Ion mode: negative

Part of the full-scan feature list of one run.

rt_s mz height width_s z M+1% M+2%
969 989.595 1.3e1 4 - - -
969 810.369 9.1e1 11 - - -
969 1065.503 5.0e1 4 - - -
969 844.348 3.3e1 3 - - -
969 293.180 2.6e1 4 - - -
969 1008.689 1.7e1 3 - - -
970 924.655 7.8e1 11 - - -
970 221.840 6.0e1 14 - - -
970 992.554 5.5e1 11 1 96 -
970 765.598 2.5e1 2 - - -
970 831.622 8.1e1 21 1 62 -
970 451.338 7.4e1 4 - - -
970 934.661 4.7e1 11 - - -
970 943.671 4.3e1 6 - - -
970 656.512 3.6e1 7 - - -
970 783.412 2.6e1 5 - - -
970 125.931 2.2e1 9 - - -
970 985.580 2.2e1 3 - - -
970 1307.953 1.4e1 5 - - -
971 117.925 4.4e1 11 - - -
971 954.583 3.8e1 6 - - -
971 628.438 3.3e1 4 - - -
971 1003.580 2.5e1 4 - - -
971 847.353 2.2e1 7 - - -
971 1035.549 1.8e1 4 - - -
971 249.154 1.7e1 5 - - -
971 1056.563 1.7e1 3 - - -
971 668.510 1.6e1 6 - - -
971 929.670 8.7e1 8 - - -
971 1001.572 7.5e1 17 - - -
971 1066.526 3.9e1 6 - - -
971 1022.703 2.5e1 4 - - -
971 883.643 2.2e1 6 - - -
971 606.187 1.8e1 4 - - -
972 997.598 2.9e1 4 - - -
972 960.617 2.3e1 5 - - -
972 917.677 7.4e1 6 - - -
972 325.182 3.4e1 16 - - -
972 494.093 2.9e1 5 - - -
972 1020.589 2.5e1 8 - - -
